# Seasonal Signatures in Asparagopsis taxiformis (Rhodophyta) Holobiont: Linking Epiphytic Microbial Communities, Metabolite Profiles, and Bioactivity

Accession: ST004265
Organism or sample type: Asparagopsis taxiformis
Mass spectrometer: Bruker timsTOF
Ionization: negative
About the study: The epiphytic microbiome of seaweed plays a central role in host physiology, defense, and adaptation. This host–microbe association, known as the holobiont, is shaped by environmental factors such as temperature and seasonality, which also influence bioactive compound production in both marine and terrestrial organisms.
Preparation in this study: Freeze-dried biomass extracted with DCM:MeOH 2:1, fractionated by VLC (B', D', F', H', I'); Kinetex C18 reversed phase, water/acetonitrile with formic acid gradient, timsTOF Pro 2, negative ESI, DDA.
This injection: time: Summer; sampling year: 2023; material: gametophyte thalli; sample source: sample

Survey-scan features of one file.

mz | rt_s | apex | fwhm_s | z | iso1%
604.4616 | 550 | 3.1e4 | 9 | 1 | 35
331.0568 | 550 | 1.6e4 | 7 | - | -
600.4311 | 550 | 1.2e4 | 6 | 1 | 37
755.6402 | 550 | 8.1e3 | 9 | 1 | 60
592.4261 | 550 | 6.1e3 | 7 | - | -
461.3636 | 552 | 1.3e5 | 9 | 1 | 30
604.4256 | 552 | 4.9e4 | 11 | 1 | 36
295.2646 | 552 | 1.5e4 | 13 | 1 | 22
560.4356 | 552 | 9.0e3 | 7 | - | -
737.4513 | 554 | 5.0e4 | 8 | 1 | 42
727.0746 | 554 | 4.6e4 | 6 | 1 | 30
731.0694 | 554 | 2.8e4 | 6 | - | -
725.0762 | 554 | 1.9e4 | 6 | - | -
649.4320 | 554 | 1.9e4 | 6 | 1 | 40
635.4158 | 554 | 7.0e3 | 6 | 1 | 34
695.3116 | 556 | 1.0e5 | 6 | 1 | 42
681.2960 | 556 | 4.0e4 | 6 | 1 | 38
590.4459 | 556 | 1.5e4 | 9 | - | -
602.4459 | 556 | 1.1e4 | 13 | 1 | 36
616.4610 | 556 | 9.2e3 | 6 | - | -
499.3637 | 556 | 7.4e3 | 8 | - | -
569.1309 | 556 | 5.3e3 | 9 | - | -
763.4662 | 557 | 2.4e4 | 8 | 1 | 40
616.4248 | 557 | 1.9e4 | 8 | 1 | 38
547.4037 | 557 | 1.5e4 | 9 | - | -
407.2655 | 559 | 8.4e4 | 66 | 1 | 30
415.3063 | 559 | 7.8e4 | 8 | 1 | 25
467.2869 | 559 | 2.6e4 | 60 | 1 | 34
443.2422 | 559 | 2.4e4 | 48 | 1 | 30
401.2908 | 559 | 2.1e4 | 8 | 1 | 32
572.4355 | 559 | 7.2e3 | 13 | 1 | 39
307.2645 | 561 | 1.3e5 | 9 | 1 | 23
577.4142 | 561 | 4.5e4 | 11 | 1 | 34
574.4507 | 561 | 3.6e4 | 8 | 1 | 32
454.2732 | 561 | 5.6e3 | 43 | 1 | 47
589.4146 | 563 | 1.9e4 | 9 | 1 | 39
789.4819 | 563 | 6.9e3 | 9 | 1 | 45
269.2488 | 565 | 5.5e5 | 9 | 1 | 18
839.4978 | 565 | 1.4e5 | 8 | 1 | 46
618.4412 | 565 | 3.2e4 | 8 | 1 | 37
599.5439 | 565 | 1.2e4 | 9 | 1 | 46
453.2709 | 567 | 1.7e4 | 47 | - | -
317.2489 | 567 | 4.9e3 | 11 | - | -
561.4195 | 569 | 2.2e4 | 9 | - | -
667.4423 | 569 | 8.8e3 | 8 | - | -
172.9106 | 569 | 7.9e3 | 13 | - | -
815.4989 | 569 | 7.1e3 | 8 | 1 | 46
369.3373 | 569 | 6.1e3 | 11 | - | -
653.4268 | 569 | 5.6e3 | 9 | 1 | 34
433.3358 | 569 | 5.4e3 | 6 | - | -
547.4037 | 571 | 5.3e4 | 9 | 1 | 35
559.4039 | 571 | 1.1e4 | 9 | 1 | 35
572.4354 | 571 | 8.3e3 | 8 | - | -
598.4509 | 571 | 6.3e3 | 8 | - | -
620.4538 | 571 | 6.2e3 | 17 | 1 | 50
591.4300 | 573 | 9.6e4 | 9 | 1 | 38
658.2771 | 573 | 2.7e4 | 11 | 1 | 28
672.2927 | 573 | 1.8e4 | 11 | 1 | 29
632.4559 | 573 | 7.5e3 | 9 | 1 | 36
715.4577 | 573 | 5.7e3 | 24 | 1 | 63
765.4821 | 574 | 8.3e5 | 8 | 1 | 41
603.4312 | 574 | 1.4e4 | 9 | - | -
242.1764 | 574 | 1.2e4 | 13 | - | -
588.4663 | 574 | 9.3e3 | 9 | - | -
333.2797 | 574 | 9.1e3 | 8 | - | -
785.5048 | 574 | 7.6e3 | 8 | - | -
509.2614 | 574 | 6.0e3 | 117 | - | -
720.2948 | 576 | 5.9e3 | 11 | 1 | 35
575.4346 | 578 | 6.5e4 | 8 | 1 | 32
791.4975 | 578 | 5.9e4 | 6 | 1 | 46
841.5123 | 578 | 3.3e4 | 9 | 1 | 46
395.3163 | 578 | 1.9e4 | 8 | 1 | 29
614.4464 | 578 | 5.4e3 | 11 | 1 | 35
644.4559 | 578 | 4.9e3 | 9 | - | -
600.4663 | 580 | 2.1e4 | 9 | 1 | 42
573.4191 | 580 | 1.8e4 | 8 | 1 | 36
567.3898 | 580 | 1.1e4 | 11 | 1 | 32
602.4461 | 580 | 1.0e4 | 9 | - | -
157.1235 | 580 | 7.4e3 | 13 | - | -
295.2643 | 582 | 1.9e5 | 13 | 1 | 20
561.4192 | 582 | 1.2e5 | 9 | 1 | 34
817.5124 | 582 | 7.9e3 | 8 | - | -
638.4432 | 582 | 4.8e3 | 6 | - | -
625.5589 | 582 | 4.6e3 | 17 | 1 | 41
339.3270 | 584 | 4.1e4 | 13 | 1 | 28
523.3990 | 584 | 9.8e3 | 9 | - | -
223.0283 | 584 | 6.9e3 | 9 | - | -
265.1450 | 584 | 5.4e3 | 6 | - | -
651.4473 | 584 | 4.9e3 | 13 | 1 | 41
369.3011 | 586 | 5.9e4 | 8 | 1 | 23
605.4455 | 586 | 2.5e4 | 9 | 1 | 40
779.4981 | 586 | 9.1e3 | 9 | - | -
381.3736 | 586 | 8.3e3 | 24 | 1 | 25
616.4615 | 588 | 3.1e4 | 8 | - | -
686.3084 | 589 | 2.5e5 | 17 | 1 | 30
700.3242 | 589 | 1.4e5 | 17 | 1 | 31
407.8169 | 589 | 1.9e4 | 6 | 2 | 51
640.3029 | 589 | 1.8e4 | 17 | 1 | 31
628.4621 | 589 | 8.9e3 | 9 | 1 | 34
496.2819 | 589 | 8.0e3 | 17 | 1 | 31
556.3008 | 589 | 6.7e3 | 17 | 1 | 31
640.4617 | 589 | 6.5e3 | 9 | - | -
614.4825 | 589 | 6.2e3 | 9 | - | -
437.8268 | 589 | 5.8e3 | 7 | - | -
405.0367 | 589 | 5.6e3 | 17 | - | -
416.3532 | 589 | 5.0e3 | 8 | - | -
575.4351 | 591 | 2.5e5 | 7 | 1 | 36
658.2772 | 591 | 4.3e4 | 11 | 1 | 29
365.3426 | 591 | 3.4e4 | 13 | 1 | 25
672.2931 | 591 | 2.8e4 | 11 | 1 | 28
516.2881 | 591 | 2.2e4 | 17 | 1 | 25
476.2757 | 591 | 9.1e3 | 17 | 1 | 32
680.3175 | 591 | 6.2e3 | 21 | 1 | 33
332.2968 | 591 | 6.2e3 | 15 | - | -
391.0212 | 591 | 6.0e3 | 17 | - | -
587.4355 | 591 | 5.8e3 | 15 | 1 | 40
488.2573 | 591 | 4.9e3 | 13 | - | -
641.4427 | 593 | 1.8e4 | 5 | 1 | 42
693.4710 | 593 | 1.0e4 | 9 | 1 | 44
473.2824 | 593 | 8.5e3 | 7 | - | -
283.2645 | 595 | 3.7e6 | 7 | 1 | 19
613.5597 | 595 | 8.4e4 | 7 | 1 | 46
757.6555 | 595 | 1.4e4 | 7 | 1 | 59
417.3229 | 595 | 1.2e4 | 13 | - | -
924.5738 | 595 | 7.8e3 | 7 | - | -
793.5138 | 599 | 2.1e5 | 7 | 1 | 44
383.3533 | 599 | 3.9e4 | 9 | 1 | 27
383.3168 | 599 | 3.4e4 | 7 | 1 | 25
819.5292 | 601 | 2.5e4 | 8 | 1 | 45
656.4930 | 601 | 2.1e4 | 8 | 1 | 42
630.4769 | 601 | 9.7e3 | 9 | 1 | 41
429.8299 | 601 | 5.4e3 | 11 | 2 | 52
479.3741 | 601 | 5.4e3 | 21 | 1 | 35
309.2802 | 602 | 2.5e5 | 8 | 1 | 21
561.4547 | 602 | 9.7e3 | 8 | - | -
682.5082 | 602 | 7.7e3 | 8 | 1 | 47
719.4869 | 602 | 6.8e3 | 9 | 1 | 41
639.5753 | 602 | 6.0e3 | 9 | 1 | 57
580.4947 | 602 | 5.8e3 | 15 | 1 | 41
589.4509 | 604 | 5.2e4 | 9 | 1 | 35
827.4945 | 604 | 6.3e3 | 8 | - | -
594.5098 | 604 | 5.1e3 | 13 | 1 | 36
607.4212 | 606 | 7.3e3 | 8 | - | -
408.8246 | 606 | 6.7e3 | 9 | - | -
367.3582 | 608 | 1.6e5 | 19 | 1 | 27
831.5021 | 608 | 6.8e3 | 6 | - | -
686.5035 | 608 | 5.8e3 | 11 | 1 | 50
507.4054 | 610 | 2.4e4 | 8 | 1 | 40
493.3896 | 610 | 6.9e3 | 8 | - | -
697.6533 | 610 | 4.6e3 | 21 | 1 | 57
421.8321 | 612 | 3.3e4 | 8 | 2 | 55
575.4713 | 612 | 1.9e4 | 9 | 1 | 35
720.2955 | 612 | 7.9e3 | 11 | 1 | 32
405.2862 | 612 | 7.7e3 | 77 | 1 | 32
564.4036 | 612 | 6.7e3 | 13 | 1 | 41
328.2860 | 612 | 6.0e3 | 9 | - | -
528.4277 | 612 | 5.4e3 | 13 | 1 | 48
335.2961 | 614 | 2.0e4 | 9 | 1 | 25
451.8432 | 614 | 8.4e3 | 8 | 2 | 55
844.6695 | 614 | 6.4e3 | 8 | 1 | 55
515.4139 | 616 | 3.5e4 | 8 | 1 | 35
451.2931 | 616 | 1.2e4 | 122 | - | -
430.8377 | 616 | 6.6e3 | 9 | - | -
670.5088 | 618 | 4.7e4 | 8 | 1 | 44
311.2957 | 618 | 3.9e4 | 8 | - | -
603.4665 | 618 | 1.6e4 | 11 | 1 | 38
393.3741 | 618 | 1.4e4 | 19 | 1 | 28
389.3092 | 619 | 2.1e5 | 75 | 1 | 29
434.8405 | 619 | 1.3e4 | 8 | 2 | 59
631.4613 | 619 | 6.5e3 | 13 | 1 | 44
696.5245 | 619 | 6.1e3 | 9 | 1 | 41
803.4955 | 619 | 6.0e3 | 6 | - | -
407.3531 | 619 | 5.3e3 | 8 | - | -
464.8508 | 619 | 4.6e3 | 8 | 2 | 68
375.2937 | 621 | 9.5e4 | 81 | 1 | 27
947.5873 | 621 | 5.7e3 | 8 | - | -
686.3085 | 623 | 1.2e5 | 17 | - | -
700.3243 | 623 | 7.0e4 | 17 | 1 | 31
821.5444 | 623 | 2.1e4 | 8 | 1 | 50
647.4569 | 623 | 5.6e3 | 9 | - | -
832.3235 | 623 | 4.7e3 | 32 | 1 | 47
655.4219 | 625 | 5.4e4 | 11 | 1 | 41
521.3916 | 625 | 4.4e4 | 117 | 1 | 26
621.4372 | 625 | 2.3e4 | 9 | 1 | 39
607.4218 | 625 | 1.7e4 | 9 | 1 | 35
657.4769 | 625 | 1.6e4 | 8 | 1 | 44
443.8454 | 625 | 1.6e4 | 13 | 2 | 58
216.8331 | 625 | 9.0e3 | 73 | - | -
443.3528 | 625 | 8.4e3 | 8 | - | -
847.5593 | 625 | 7.5e3 | 8 | 1 | 52
729.5706 | 625 | 6.4e3 | 6 | 1 | 48
597.3914 | 625 | 5.7e3 | 9 | - | -
297.2802 | 627 | 9.3e4 | 9 | 1 | 20
684.5236 | 627 | 7.0e3 | 9 | - | -
683.4926 | 627 | 5.8e3 | 8 | - | -
428.8397 | 627 | 5.6e3 | 13 | 2 | 60
519.3907 | 629 | 3.5e5 | 116 | - | -
829.5104 | 629 | 1.6e4 | 8 | 1 | 53
815.4961 | 629 | 1.1e4 | 8 | 1 | 50
214.8352 | 629 | 5.0e3 | 73 | - | -
